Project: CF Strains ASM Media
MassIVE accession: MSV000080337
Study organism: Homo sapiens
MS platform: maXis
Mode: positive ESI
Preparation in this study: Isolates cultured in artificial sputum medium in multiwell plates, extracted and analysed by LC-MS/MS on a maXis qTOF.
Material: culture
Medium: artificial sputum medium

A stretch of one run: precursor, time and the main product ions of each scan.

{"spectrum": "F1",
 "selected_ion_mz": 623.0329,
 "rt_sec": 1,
 "data": {"125.9892": 102, "212.9189": 84, "269.9333": 127, "289.9424": 103, "292.9203": 72, "329.9632": 64, "331.9503": 88, "333.9473": 96, "336.9515": 79, "349.9644": 70, "351.9576": 73, "353.9480": 87, "393.9699": 316, "395.9761": 76, "411.9775": 107, "413.9807": 119, "415.9704": 176, "435.9748": 61, "455.9854": 233, "475.9929": 214, "476.9968": 57, "477.9894": 319, "478.9829": 63, "540.0056": 999, "541.0082": 156, "558.0150": 354, "559.0244": 63, "623.0344": 892}}

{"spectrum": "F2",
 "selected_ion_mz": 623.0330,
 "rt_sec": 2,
 "data": {"125.9918": 74, "191.9594": 78, "206.9685": 100, "222.0681": 61, "289.9440": 136, "291.9370": 132, "331.9509": 98, "351.9585": 143, "353.9557": 70, "354.9487": 72, "373.9751": 81, "391.9732": 98, "393.9696": 181, "395.9706": 64, "411.9748": 77, "413.9793": 221, "415.9709": 172, "455.9883": 283, "475.9930": 247, "477.9901": 349, "479.0026": 74, "540.0057": 999, "541.0104": 110, "541.0737": 62, "558.0167": 259, "559.0179": 132, "560.0217": 62, "623.0333": 624}}

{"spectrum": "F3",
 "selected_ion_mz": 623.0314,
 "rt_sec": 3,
 "data": {"167.9976": 90, "247.9379": 106, "268.9891": 76, "269.9370": 108, "274.9341": 81, "289.9426": 84, "309.9524": 72, "333.9486": 85, "349.9647": 110, "351.9637": 87, "352.9395": 88, "353.9554": 70, "393.9712": 282, "395.9663": 125, "411.9810": 114, "413.9778": 166, "415.9696": 99, "455.9861": 334, "456.9885": 81, "457.9819": 125, "475.9949": 153, "477.9895": 471, "478.0604": 80, "479.0009": 70, "540.0062": 899, "541.0054": 113, "558.0161": 298, "623.0312": 999}}

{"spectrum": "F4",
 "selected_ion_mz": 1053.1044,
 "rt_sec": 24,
 "data": {"204.0645": 53, "220.0347": 118, "751.8461": 84, "922.0140": 999, "923.0112": 166, "924.0010": 97}}

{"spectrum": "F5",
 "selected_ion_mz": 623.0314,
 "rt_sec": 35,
 "data": {"248.9923": 69, "269.9356": 45, "274.9289": 84, "287.9466": 58, "289.9448": 54, "331.9517": 243, "351.9585": 50, "352.9430": 74, "353.9528": 58, "366.6612": 45, "371.9700": 53, "373.9574": 89, "391.9719": 75, "393.9724": 98, "411.9828": 59, "413.9806": 148, "415.9752": 105, "455.9883": 177, "457.9797": 109, "475.9946": 163, "477.9875": 351, "478.9856": 126, "540.0060": 856, "540.0902": 48, "541.0066": 62, "558.0148": 264, "559.0269": 55, "623.0316": 999}}

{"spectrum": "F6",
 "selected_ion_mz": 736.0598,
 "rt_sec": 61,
 "data": {"112.8957": 112, "115.0305": 121, "284.8562": 91, "330.0219": 146, "380.2133": 112, "401.0382": 93, "414.9505": 88, "453.9588": 114, "476.8791": 74, "512.9456": 116, "514.2296": 144, "528.9979": 132, "547.9185": 123, "549.8326": 86, "549.9999": 98, "552.8946": 91, "559.6788": 91, "581.0939": 105, "605.1389": 130, "606.8564": 109, "612.8455": 93, "614.6774": 79, "620.1602": 91, "644.0132": 999, "644.1039": 139, "645.0209": 179, "648.5359": 91, "671.0992": 139}}

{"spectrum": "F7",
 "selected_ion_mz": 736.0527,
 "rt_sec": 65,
 "data": {"115.0361": 288, "247.0483": 110, "370.8987": 63, "424.7503": 67, "424.8159": 91, "442.9426": 87, "462.8411": 69, "493.1775": 65, "496.8749": 81, "526.9197": 95, "546.7978": 59, "549.3201": 57, "555.8386": 83, "565.6815": 106, "573.8522": 77, "577.8353": 57, "578.0551": 89, "588.8345": 73, "596.7525": 73, "616.7344": 57, "622.0279": 85, "639.9185": 112, "644.0142": 999, "644.1141": 67, "644.1545": 138, "645.0152": 296, "646.0276": 77, "660.9980": 71}}

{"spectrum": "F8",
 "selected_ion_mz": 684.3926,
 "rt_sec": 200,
 "data": {"124.1283": 158, "132.9849": 149, "157.0937": 149, "158.0968": 177, "189.1002": 166, "230.1151": 999, "243.1311": 307, "244.1280": 175, "268.1356": 141, "309.1536": 138, "310.2135": 175, "312.1597": 205, "315.1592": 152, "329.2023": 146, "355.3643": 138, "356.2194": 830, "370.1980": 144, "427.2870": 144, "428.2393": 211, "436.1655": 200, "455.2819": 366, "466.8267": 163, "478.8427": 155, "508.2780": 146, "543.8077": 144, "601.4567": 160, "607.0027": 144, "622.0122": 166}}

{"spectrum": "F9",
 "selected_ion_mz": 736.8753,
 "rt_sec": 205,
 "data": {"115.0398": 115, "143.1224": 105, "187.1071": 69, "242.1543": 95, "301.1150": 63, "349.2452": 98, "383.2421": 61, "415.2090": 66, "440.2934": 89, "490.4655": 89, "511.0557": 82, "531.7300": 66, "546.9642": 69, "577.0700": 82, "604.9423": 82, "607.9480": 81, "620.9960": 67, "625.2336": 87, "631.0826": 64, "642.3031": 66, "644.0110": 999, "644.0822": 86, "645.0146": 208, "646.0352": 185, "647.0323": 64, "652.3575": 61, "669.3844": 78, "669.8371": 75}}

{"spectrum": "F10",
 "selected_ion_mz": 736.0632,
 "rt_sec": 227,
 "data": {"82.9458": 142, "115.0342": 282, "130.0486": 104, "216.1388": 127, "328.0957": 118, "332.1300": 115, "332.1589": 106, "350.9597": 102, "358.1763": 122, "367.2318": 127, "377.0099": 122, "399.0336": 118, "450.1499": 108, "490.0779": 95, "560.0116": 147, "571.4112": 108, "586.9053": 95, "592.0646": 95, "615.0754": 102, "644.0120": 999, "644.0963": 124, "644.5870": 111, "645.0193": 206, "645.0332": 253, "645.0938": 108, "650.0846": 142, "657.8368": 106, "659.3723": 106}}

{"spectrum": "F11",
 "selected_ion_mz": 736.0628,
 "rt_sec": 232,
 "data": {"115.0321": 229, "136.0743": 57, "195.0645": 53, "282.1478": 59, "315.1624": 69, "362.0087": 71, "376.8588": 54, "407.1029": 62, "452.9249": 49, "462.0491": 56, "504.3730": 63, "508.2863": 67, "533.9321": 58, "540.7328": 57, "543.9136": 52, "572.8988": 51, "605.5385": 91, "606.0963": 69, "617.0093": 51, "631.0223": 59, "641.9701": 51, "644.0120": 999, "645.0110": 105, "646.0353": 80, "650.8652": 72, "657.3065": 61, "662.2286": 91, "705.7959": 53}}

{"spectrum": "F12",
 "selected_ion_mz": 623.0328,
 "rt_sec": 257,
 "data": {"125.9903": 210, "204.9726": 173, "248.9827": 134, "267.9392": 167, "287.9436": 110, "289.9426": 321, "290.9213": 119, "292.9187": 133, "329.9573": 115, "331.9560": 133, "349.9632": 100, "351.9577": 204, "354.9383": 100, "393.9716": 544, "413.9798": 260, "414.9673": 136, "415.9734": 190, "421.8545": 110, "455.9851": 313, "457.9807": 135, "475.9941": 229, "476.9990": 132, "477.9907": 611, "478.9927": 132, "540.0073": 972, "541.0067": 191, "558.0167": 491, "623.0325": 999}}

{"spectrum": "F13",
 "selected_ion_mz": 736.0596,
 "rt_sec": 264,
 "data": {"115.0362": 276, "133.1064": 116, "133.9793": 172, "152.0519": 130, "169.0970": 112, "181.0979": 119, "208.1051": 132, "216.0629": 125, "304.1859": 123, "318.9499": 123, "332.2206": 128, "333.0988": 141, "368.9481": 132, "391.2375": 116, "413.1740": 141, "498.4305": 114, "522.2292": 159, "533.0600": 123, "569.8580": 130, "572.0287": 116, "585.0624": 112, "585.2163": 132, "643.5176": 132, "644.0085": 999, "644.1229": 123, "645.0145": 206, "658.5255": 121, "692.2728": 119}}

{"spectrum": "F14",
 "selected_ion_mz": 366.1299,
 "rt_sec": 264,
 "data": {"87.0231": 124, "106.0632": 659, "114.0359": 265, "115.0191": 159, "143.0938": 154, "146.0609": 183, "160.0415": 999, "161.0483": 216, "179.0855": 128, "181.1247": 128, "185.0950": 124, "186.0536": 135, "197.9879": 146, "200.0884": 139, "201.0648": 220, "203.0546": 148, "206.0757": 174, "213.0580": 260, "215.0466": 163, "217.0643": 205, "222.0955": 124, "233.0955": 152, "251.1169": 150, "252.1134": 132, "283.0001": 148, "289.0910": 188, "305.0984": 126, "333.0905": 690}}

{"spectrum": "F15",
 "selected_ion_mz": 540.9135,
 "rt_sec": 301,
 "data": {"123.0455": 83, "152.9997": 96, "166.9815": 99, "183.8016": 85, "200.9528": 91, "210.0708": 284, "211.0723": 130, "212.9566": 85, "230.0393": 102, "234.0904": 83, "299.1006": 136, "325.9355": 91, "352.9465": 573, "353.9534": 147, "354.9453": 337, "378.6640": 91, "379.0312": 999, "380.0343": 210, "381.0268": 835, "382.0300": 159, "422.2626": 86, "457.9312": 86, "459.9541": 154, "459.9924": 108, "460.9437": 93, "478.2426": 86, "538.9176": 242, "540.9155": 269}}

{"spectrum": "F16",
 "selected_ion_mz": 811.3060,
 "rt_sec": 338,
 "data": {"112.9883": 89, "142.9343": 67, "149.0128": 68, "151.0142": 92, "166.9811": 85, "184.0684": 86, "233.0843": 79, "297.2019": 86, "314.9504": 86, "346.8822": 95, "349.8950": 70, "385.1429": 76, "387.1742": 68, "387.2798": 97, "396.0447": 89, "409.1620": 179, "409.2150": 76, "425.1337": 999, "425.1812": 103, "426.1365": 436, "427.1310": 330, "527.0731": 71, "542.8057": 79, "557.9806": 70, "565.0037": 80, "575.0891": 68, "665.0497": 86, "716.9657": 70}}

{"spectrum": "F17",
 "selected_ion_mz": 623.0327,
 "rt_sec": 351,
 "data": {"125.9880": 87, "204.9703": 79, "270.0042": 79, "274.9303": 86, "287.9462": 102, "289.9444": 106, "290.9295": 93, "331.9546": 182, "371.9686": 75, "391.9763": 76, "393.9679": 290, "411.9861": 85, "413.9798": 114, "415.9747": 138, "455.9919": 180, "475.9928": 275, "477.9912": 309, "478.9669": 141, "479.0023": 113, "517.9956": 89, "535.4913": 82, "540.0068": 999, "541.0141": 94, "558.0178": 350, "559.0172": 83, "560.0359": 83, "602.0032": 79, "623.0337": 811}}

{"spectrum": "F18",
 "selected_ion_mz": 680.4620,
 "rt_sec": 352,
 "data": {"123.1117": 171, "131.0026": 175, "145.0505": 190, "175.0344": 222, "197.0215": 219, "203.1087": 255, "208.9665": 201, "209.1246": 139, "219.0186": 197, "318.9183": 259, "358.9108": 120, "366.8744": 179, "423.1333": 142, "430.0803": 128, "430.7979": 139, "445.1163": 131, "476.8745": 175, "537.2177": 146, "539.0807": 193, "544.1511": 139, "549.7018": 146, "587.0892": 190, "617.1932": 139, "622.0225": 186, "623.0343": 208, "641.9562": 193, "675.7880": 124, "680.4630": 999}}

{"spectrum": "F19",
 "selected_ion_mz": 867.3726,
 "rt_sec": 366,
 "data": {"131.0004": 40, "137.0526": 30, "247.2388": 28, "287.0983": 26, "289.2749": 27, "370.0453": 26, "415.2093": 25, "437.1948": 103, "443.9512": 21, "453.1688": 999, "453.2340": 54, "454.1747": 289, "454.2482": 27, "454.3759": 27, "455.1685": 103, "456.1559": 57, "457.2087": 25, "490.7699": 22, "577.5149": 23, "603.5260": 20, "606.5673": 27, "667.8227": 28, "727.0436": 20, "767.1592": 22, "769.4121": 26, "778.3756": 23, "794.2618": 21, "796.2800": 20}}

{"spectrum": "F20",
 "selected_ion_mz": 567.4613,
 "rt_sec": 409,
 "data": {"96.0138": 56, "133.0859": 64, "133.9702": 64, "157.1012": 81, "164.9865": 89, "184.0756": 70, "196.1240": 61, "198.1056": 69, "242.2784": 62, "245.1459": 95, "266.8645": 54, "293.2036": 179, "295.2227": 999, "296.2295": 102, "297.2140": 76, "298.1389": 56, "307.1612": 56, "313.2179": 69, "320.9379": 57, "329.1880": 77, "333.2399": 64, "388.0988": 57, "391.3678": 60, "415.0636": 74, "419.2006": 71, "433.8647": 77, "461.0933": 55, "513.2425": 55}}

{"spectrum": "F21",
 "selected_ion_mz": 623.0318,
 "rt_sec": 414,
 "data": {"142.9441": 91, "211.8961": 87, "277.2180": 84, "287.9495": 93, "289.9377": 99, "331.9550": 93, "351.9683": 178, "352.9626": 92, "353.9521": 196, "371.9646": 114, "373.9641": 187, "393.9749": 125, "395.9625": 143, "397.0152": 93, "415.9679": 95, "416.9486": 92, "435.6549": 90, "455.9893": 169, "457.9837": 127, "461.2637": 91, "475.9889": 250, "477.9857": 296, "540.0043": 859, "541.0033": 97, "542.0135": 104, "558.0150": 202, "559.0198": 97, "623.0314": 999}}

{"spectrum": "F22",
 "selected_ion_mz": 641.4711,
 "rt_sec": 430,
 "data": {"47.0047": 78, "125.0581": 92, "133.0904": 89, "135.1093": 78, "163.1506": 71, "231.1103": 80, "241.0176": 85, "261.8387": 80, "265.2788": 89, "282.2851": 81, "286.9971": 83, "290.8829": 97, "291.2356": 97, "322.2461": 125, "325.3079": 121, "329.1555": 72, "339.2128": 129, "342.2228": 128, "343.2230": 999, "344.2224": 353, "344.2538": 88, "357.2631": 69, "359.2072": 72, "359.2837": 80, "537.1577": 69, "553.2448": 75, "582.4359": 89, "638.5306": 105}}

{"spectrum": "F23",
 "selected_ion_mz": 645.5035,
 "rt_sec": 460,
 "data": {"82.8809": 113, "89.0546": 145, "110.0749": 156, "113.9034": 97, "175.0320": 137, "211.0929": 113, "225.9481": 106, "239.1239": 97, "265.2632": 104, "277.0829": 108, "287.7188": 124, "319.1852": 113, "323.2617": 262, "329.2355": 100, "342.2234": 106, "343.2225": 245, "344.2317": 128, "345.2372": 999, "346.2065": 102, "346.2433": 156, "349.2907": 262, "350.2814": 106, "351.2215": 126, "387.9232": 124, "393.3096": 102, "577.5300": 102, "643.5195": 100, "643.9978": 108}}

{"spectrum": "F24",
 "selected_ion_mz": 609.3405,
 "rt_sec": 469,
 "data": {"95.0851": 113, "98.9639": 119, "145.0076": 123, "164.9279": 96, "165.0709": 133, "184.0960": 115, "192.0587": 123, "219.1188": 119, "223.0855": 96, "239.2313": 131, "256.8164": 94, "258.9296": 137, "264.2764": 115, "275.1438": 117, "280.1852": 94, "307.2625": 117, "315.1844": 98, "321.2374": 98, "327.2545": 107, "343.2205": 115, "346.3135": 148, "352.1570": 103, "361.1327": 98, "370.8988": 135, "405.2291": 121, "467.3768": 191, "485.0051": 105, "609.3389": 999}}

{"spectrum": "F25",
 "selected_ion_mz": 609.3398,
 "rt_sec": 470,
 "data": {"109.0594": 71, "109.0998": 116, "151.1271": 64, "173.1121": 43, "177.1369": 74, "179.1321": 86, "181.0234": 65, "184.0799": 52, "221.9321": 48, "229.1414": 56, "240.2409": 74, "249.1431": 53, "259.1152": 56, "259.1376": 78, "294.2869": 70, "301.9855": 65, "312.0689": 57, "321.2374": 130, "327.1862": 55, "337.0979": 68, "342.3004": 57, "369.1284": 65, "458.9535": 68, "467.3636": 107, "515.3979": 48, "528.3901": 52, "577.5106": 43, "609.3411": 999}}

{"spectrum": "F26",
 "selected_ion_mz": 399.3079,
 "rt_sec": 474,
 "data": {"129.0959": 172, "139.0048": 113, "149.9827": 125, "154.9951": 110, "184.0727": 127, "213.0114": 103, "239.9907": 115, "263.0717": 84, "264.2692": 91, "270.0951": 84, "275.1430": 93, "284.2620": 84, "309.2825": 79, "321.2044": 96, "331.2175": 105, "333.3228": 60, "334.2416": 57, "334.9652": 156, "339.2208": 96, "343.2232": 115, "359.6901": 105, "363.3185": 108, "399.3026": 999}}

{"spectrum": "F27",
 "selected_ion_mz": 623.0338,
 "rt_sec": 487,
 "data": {"204.9742": 120, "226.9737": 101, "248.9192": 107, "264.2675": 110, "275.9222": 94, "290.9292": 126, "309.9581": 104, "331.9529": 151, "349.9616": 117, "353.9502": 214, "372.9685": 96, "393.9782": 166, "395.9688": 98, "413.9679": 116, "415.9656": 208, "415.9893": 139, "416.9652": 148, "455.9867": 162, "475.9957": 204, "477.9893": 237, "481.3952": 135, "540.0073": 738, "540.1103": 94, "558.0095": 343, "559.0162": 219, "602.0225": 107, "621.0550": 106, "623.0300": 999}}

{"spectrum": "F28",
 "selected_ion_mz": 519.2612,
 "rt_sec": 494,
 "data": {"109.0406": 97, "121.0975": 71, "124.9359": 113, "149.9417": 71, "163.1457": 84, "169.0998": 79, "177.1130": 83, "237.1450": 83, "245.1523": 71, "251.0468": 131, "251.1375": 70, "258.1177": 97, "264.0792": 81, "264.2721": 102, "289.0417": 123, "297.0555": 147, "344.2301": 70, "363.1681": 79, "389.2042": 71, "393.3367": 102, "407.2523": 91, "413.9104": 74, "421.2343": 96, "424.7257": 84, "481.2866": 89, "502.3043": 70, "516.3549": 92, "519.2617": 999}}

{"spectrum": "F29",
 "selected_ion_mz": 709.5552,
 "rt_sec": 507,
 "data": {"81.0594": 91, "109.0946": 104, "110.0685": 102, "142.1207": 86, "184.0733": 280, "186.0803": 185, "219.1216": 91, "300.8878": 99, "349.2717": 101, "353.2660": 999, "353.3128": 117, "354.2635": 250, "359.2161": 84, "377.2383": 114, "378.3143": 91, "379.2840": 656, "379.8412": 106, "380.2849": 158, "383.2572": 89, "401.2213": 89, "415.2298": 86, "449.3665": 86, "454.2722": 86, "466.3673": 84, "519.2633": 91, "536.4881": 93, "567.4935": 84, "589.5001": 99}}

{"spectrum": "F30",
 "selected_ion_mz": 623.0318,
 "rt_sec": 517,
 "data": {"125.9915": 272, "264.2688": 657, "268.9863": 151, "285.9512": 162, "311.0024": 164, "327.7330": 125, "331.9702": 128, "337.8101": 130, "339.1925": 121, "351.9509": 288, "368.3494": 181, "380.9618": 140, "393.9712": 151, "394.0431": 125, "413.9821": 197, "415.9692": 199, "455.9897": 123, "457.9789": 197, "475.9940": 199, "477.0010": 169, "477.9872": 791, "513.2792": 121, "540.0051": 954, "540.0682": 274, "540.9938": 235, "558.0150": 275, "602.0068": 121, "623.0295": 999}}

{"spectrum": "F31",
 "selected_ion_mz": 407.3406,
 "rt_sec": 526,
 "data": {"80.0549": 85, "100.1042": 65, "109.1029": 68, "111.0635": 50, "151.9884": 110, "170.9870": 50, "181.0260": 88, "182.0813": 205, "183.0886": 60, "184.0724": 324, "186.0810": 82, "195.1121": 76, "226.0076": 81, "228.2034": 87, "237.1389": 74, "246.1929": 78, "264.2650": 275, "265.2791": 64, "279.1546": 45, "299.3107": 76, "332.1668": 64, "368.3915": 76, "405.3370": 93, "407.3401": 999}}

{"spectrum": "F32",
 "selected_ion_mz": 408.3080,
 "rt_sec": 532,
 "data": {"81.0684": 123, "83.0655": 139, "122.1036": 128, "125.0013": 157, "136.0723": 147, "137.0806": 101, "147.1169": 67, "158.9956": 93, "164.1043": 115, "181.0715": 120, "182.0826": 208, "184.0723": 999, "195.0927": 112, "212.7799": 77, "215.9581": 107, "216.1539": 112, "248.1681": 112, "250.1750": 139, "250.2581": 115, "251.1808": 141, "264.2674": 203, "265.2691": 128, "265.7034": 64, "351.2063": 91, "352.2949": 141, "361.0231": 120, "399.9601": 184, "406.3462": 176}}

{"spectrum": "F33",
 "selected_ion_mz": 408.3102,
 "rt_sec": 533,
 "data": {"86.0993": 178, "88.9382": 200, "104.1014": 150, "120.0802": 164, "135.1163": 153, "156.8920": 172, "157.0963": 164, "163.0162": 166, "172.9995": 175, "178.0587": 203, "182.0196": 180, "182.0805": 297, "182.1027": 191, "183.0885": 150, "184.0741": 999, "185.0763": 155, "196.0906": 158, "197.0997": 150, "197.1527": 186, "250.1780": 164, "264.2661": 219, "265.2678": 166, "290.2833": 161, "296.1414": 205, "296.7403": 180, "335.3590": 155, "361.1250": 150, "383.4684": 180}}

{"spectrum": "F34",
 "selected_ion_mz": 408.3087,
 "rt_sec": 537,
 "data": {"81.0128": 433, "86.0929": 463, "94.0295": 389, "95.0326": 477, "95.0850": 338, "109.0509": 463, "125.0025": 485, "131.9736": 411, "136.0702": 522, "149.0932": 382, "150.0856": 705, "151.0862": 389, "154.1230": 492, "164.1042": 389, "178.1228": 404, "184.0734": 580, "192.1368": 984, "196.1022": 411, "206.1170": 433, "206.1547": 455, "235.2324": 492, "245.1863": 345, "250.1808": 999, "266.1693": 426, "283.2645": 463, "302.8113": 463, "349.2673": 338, "358.4289": 426}}

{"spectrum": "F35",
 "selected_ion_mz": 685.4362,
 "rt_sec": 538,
 "data": {"97.0607": 99, "107.0281": 95, "109.0966": 97, "181.1596": 97, "184.0741": 497, "184.1255": 109, "228.1943": 86, "259.3069": 90, "266.1732": 113, "274.1354": 92, "301.2153": 90, "395.2311": 102, "409.0914": 111, "413.2593": 97, "420.2880": 88, "481.3342": 83, "495.2673": 86, "496.2681": 247, "547.4947": 90, "552.3257": 86, "608.3791": 88, "624.0319": 106, "624.1212": 86, "653.4247": 92, "670.4808": 85, "679.6276": 86, "681.1572": 92, "685.4371": 999}}

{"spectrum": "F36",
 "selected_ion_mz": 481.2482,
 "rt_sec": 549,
 "data": {"139.1035": 78, "169.0816": 90, "211.9021": 93, "240.2345": 93, "244.0360": 81, "261.2183": 66, "272.1544": 85, "275.0787": 272, "276.0808": 140, "283.2512": 87, "298.1595": 102, "305.1161": 69, "306.3222": 97, "306.9278": 91, "349.1513": 137, "362.8911": 84, "371.2086": 69, "381.1944": 109, "403.1945": 65, "404.1970": 71, "407.2079": 79, "413.4978": 74, "425.1851": 218, "441.3414": 82, "466.3542": 69, "479.3824": 72, "479.5174": 69, "481.2466": 999}}

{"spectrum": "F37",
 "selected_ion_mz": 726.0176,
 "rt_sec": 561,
 "data": {"104.1032": 124, "116.0775": 151, "117.0897": 693, "120.9661": 130, "144.0776": 151, "157.1012": 179, "168.0723": 133, "175.1299": 591, "184.0742": 214, "185.0821": 318, "215.1465": 135, "229.1470": 139, "232.1206": 135, "233.1760": 216, "244.1635": 285, "255.1557": 224, "262.1989": 145, "302.2079": 147, "340.2397": 126, "589.5162": 165, "608.4089": 130, "627.5308": 216, "666.4915": 135, "668.4899": 177, "685.4365": 999, "686.4415": 436, "687.4420": 130, "723.6653": 155}}

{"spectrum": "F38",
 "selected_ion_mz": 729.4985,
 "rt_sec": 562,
 "data": {"53.9029": 131, "120.9681": 126, "153.1274": 141, "184.0712": 999, "186.1208": 146, "215.1392": 146, "240.2495": 122, "244.1567": 148, "250.2670": 113, "251.2050": 113, "291.2127": 124, "313.1998": 111, "331.0765": 124, "384.7415": 139, "502.5883": 118, "535.8170": 122, "537.9588": 141, "589.5131": 331, "591.5304": 783, "592.5334": 333, "630.5480": 148, "635.5294": 126, "685.4327": 344, "686.4343": 342, "687.4412": 139, "688.4806": 111, "714.6422": 115, "729.4968": 296}}

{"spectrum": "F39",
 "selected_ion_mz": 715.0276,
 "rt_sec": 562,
 "data": {"97.0958": 27, "117.0886": 52, "117.1150": 31, "164.0064": 31, "173.1508": 27, "175.1318": 33, "176.1404": 23, "184.0719": 277, "186.1212": 44, "215.1364": 28, "233.1720": 32, "239.2399": 26, "244.1629": 24, "263.2072": 23, "291.2168": 57, "308.2990": 37, "309.2126": 28, "313.2717": 31, "328.7513": 25, "360.2597": 23, "399.2161": 24, "472.3957": 28, "496.3200": 25, "575.5037": 139, "576.5034": 58, "577.5184": 999, "578.5222": 275, "578.6018": 24}}

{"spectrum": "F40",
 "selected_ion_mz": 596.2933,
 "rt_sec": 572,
 "data": {"112.1155": 139, "135.1139": 131, "173.0196": 108, "177.1261": 118, "181.8803": 127, "216.1216": 103, "260.1688": 99, "288.2209": 114, "307.3250": 106, "310.3065": 291, "311.2898": 101, "327.3433": 99, "351.1538": 101, "396.3860": 146, "405.2928": 116, "421.1891": 101, "424.3732": 133, "480.3666": 116, "497.2804": 268, "533.1524": 103, "537.3043": 243, "538.3240": 120, "539.5885": 114, "545.3202": 106, "593.3480": 110, "593.6327": 120, "594.3410": 114, "596.2904": 999}}

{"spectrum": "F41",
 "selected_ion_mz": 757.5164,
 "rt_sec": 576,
 "data": {"67.0049": 39, "99.0804": 47, "117.0882": 88, "158.1192": 45, "158.9827": 49, "175.1282": 51, "176.1378": 43, "184.0717": 999, "184.1252": 48, "186.1231": 39, "199.1278": 40, "215.1477": 43, "244.1647": 85, "261.1665": 41, "273.1914": 49, "291.2141": 113, "291.2386": 41, "292.2212": 38, "331.2222": 41, "349.2524": 45, "352.1375": 48, "389.2543": 45, "525.4593": 44, "599.5161": 53, "748.0344": 49, "754.5062": 39, "754.5463": 52, "757.5218": 62}}

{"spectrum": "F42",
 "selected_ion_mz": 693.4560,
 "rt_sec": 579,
 "data": {"85.0704": 137, "97.0627": 251, "97.0999": 112, "100.1201": 110, "109.0987": 160, "124.1173": 135, "166.0939": 124, "184.0771": 116, "211.0936": 154, "237.0928": 158, "240.2424": 137, "258.9421": 112, "282.2884": 137, "381.3068": 122, "430.2945": 116, "437.2134": 156, "438.2061": 137, "481.4344": 114, "483.3730": 135, "505.3493": 181, "533.3038": 122, "549.4788": 175, "551.5021": 582, "552.5045": 245, "577.5195": 177, "690.5101": 162, "691.5115": 358, "693.4542": 999}}

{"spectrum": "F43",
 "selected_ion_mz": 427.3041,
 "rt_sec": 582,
 "data": {"95.0850": 170, "107.0280": 120, "124.1217": 123, "137.9663": 135, "150.9632": 130, "159.0606": 109, "171.0336": 149, "177.1128": 90, "190.9966": 106, "229.0508": 90, "233.8016": 109, "236.1295": 94, "257.1857": 142, "273.2474": 118, "274.0959": 99, "308.3258": 146, "309.2934": 111, "324.3262": 120, "336.3241": 120, "347.3682": 113, "369.1928": 111, "382.0291": 111, "382.2973": 106, "408.4281": 106, "410.3145": 92, "425.1637": 139, "425.2908": 102, "427.3038": 999}}

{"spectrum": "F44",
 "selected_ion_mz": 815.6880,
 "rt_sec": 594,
 "data": {"90.0589": 51, "117.0906": 53, "135.1150": 55, "184.0724": 999, "185.0735": 124, "187.0772": 49, "230.9349": 49, "257.9576": 49, "264.2702": 225, "264.3147": 64, "265.2675": 76, "266.2801": 52, "282.2838": 64, "283.2623": 61, "284.0210": 50, "441.1656": 54, "577.5289": 90, "578.5131": 67, "604.5927": 59, "605.5977": 78, "616.5986": 295, "617.6065": 111, "618.6161": 118, "633.5970": 118, "634.6105": 72, "635.6115": 57, "724.4113": 50, "796.6657": 87}}

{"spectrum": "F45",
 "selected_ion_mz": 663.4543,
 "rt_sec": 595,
 "data": {"107.0836": 126, "163.1099": 142, "226.9467": 167, "233.2335": 126, "250.1195": 150, "251.2431": 122, "252.2670": 241, "252.3187": 218, "264.2663": 999, "278.2793": 187, "282.2793": 212, "401.2249": 243, "407.1957": 126, "479.2125": 124, "495.2657": 305, "520.5002": 134, "551.3287": 542, "552.3280": 338, "553.3267": 194, "569.2417": 130, "603.5011": 140, "607.3937": 534, "608.3885": 404, "613.1006": 128, "648.6415": 124, "661.4818": 220, "661.6651": 146, "663.4470": 610}}

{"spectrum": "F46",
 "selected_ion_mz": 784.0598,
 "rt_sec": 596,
 "data": {"118.0886": 130, "125.0824": 98, "175.1348": 250, "184.0716": 999, "185.0817": 118, "185.1138": 116, "186.1229": 388, "189.0672": 98, "197.1077": 100, "213.1624": 98, "215.1417": 191, "229.1439": 118, "233.1715": 165, "242.1884": 118, "244.1630": 248, "291.2163": 149, "302.2129": 128, "332.2641": 101, "346.2277": 128, "349.2663": 201, "407.3037": 170, "429.2227": 111, "505.3330": 132, "514.3593": 100, "523.4973": 103, "621.4204": 118, "644.5366": 123, "689.6387": 137}}

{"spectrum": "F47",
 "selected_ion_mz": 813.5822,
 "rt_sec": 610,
 "data": {"108.0837": 148, "117.0890": 999, "118.0944": 159, "151.1465": 143, "157.0963": 161, "175.1365": 361, "184.0728": 544, "186.1261": 141, "215.1438": 164, "215.2080": 146, "233.1727": 278, "234.1772": 139, "242.1857": 143, "244.1626": 164, "247.2451": 141, "273.1885": 170, "503.3294": 132, "551.4931": 233, "616.6040": 273, "634.6160": 513, "635.6218": 255, "673.6075": 168, "735.5134": 188, "742.5764": 137, "796.6689": 408, "797.6674": 190, "810.5894": 197, "811.0388": 132}}

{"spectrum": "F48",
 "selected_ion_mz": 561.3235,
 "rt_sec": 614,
 "data": {"112.1534": 140, "124.1085": 118, "135.1162": 138, "144.9284": 111, "165.1576": 145, "194.1137": 122, "222.1599": 126, "259.1213": 122, "282.0915": 140, "282.2785": 917, "283.1107": 124, "295.1500": 114, "309.3330": 116, "309.3775": 149, "310.3115": 999, "311.3105": 118, "327.2038": 116, "327.3355": 359, "345.1858": 120, "347.1765": 130, "373.2028": 114, "391.2577": 122, "423.3337": 120, "439.3683": 114, "516.3380": 118, "559.3877": 446, "559.5224": 252, "561.3197": 378}}

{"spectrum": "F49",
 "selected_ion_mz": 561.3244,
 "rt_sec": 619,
 "data": {"83.0872": 138, "111.1179": 142, "172.1325": 104, "178.0056": 98, "184.8762": 110, "193.0019": 110, "231.1557": 114, "235.7389": 98, "238.1838": 120, "248.1461": 124, "277.0494": 106, "281.2951": 439, "282.2781": 999, "299.3076": 268, "309.3239": 440, "309.3670": 112, "310.3106": 907, "327.3376": 293, "332.2899": 124, "363.1734": 293, "420.2447": 98, "452.8539": 110, "462.2338": 110, "501.3156": 126, "515.3210": 98, "559.3846": 437, "559.5185": 423, "561.3306": 157}}

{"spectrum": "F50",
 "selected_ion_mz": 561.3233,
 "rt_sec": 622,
 "data": {"133.0811": 106, "149.0664": 105, "168.0877": 118, "279.1507": 95, "281.2619": 103, "281.2915": 113, "282.2793": 999, "299.3065": 167, "307.1107": 134, "309.3270": 276, "310.3114": 773, "327.3363": 167, "328.3334": 152, "363.1676": 126, "364.1724": 100, "373.1869": 96, "374.2206": 100, "419.2321": 198, "443.2304": 110, "471.3249": 96, "476.3185": 124, "515.3159": 96, "517.4385": 110, "520.4998": 113, "559.1323": 113, "559.3848": 268, "559.5135": 544, "561.3262": 505}}

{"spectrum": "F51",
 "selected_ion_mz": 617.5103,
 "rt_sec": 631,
 "data": {"87.0416": 500, "103.0047": 376, "163.1021": 463, "177.1205": 492, "193.1314": 572, "232.9146": 434, "246.9196": 369, "255.2667": 442, "258.2513": 442, "262.2462": 391, "264.2619": 478, "282.2680": 376, "316.1584": 369, "321.2864": 398, "351.9546": 413, "355.3602": 405, "393.0954": 485, "393.9725": 746, "405.3401": 485, "462.3953": 405, "477.9878": 753, "500.3804": 420, "540.0009": 999, "559.3624": 456, "559.4706": 391, "609.3502": 405, "615.5886": 391, "617.5081": 470}}
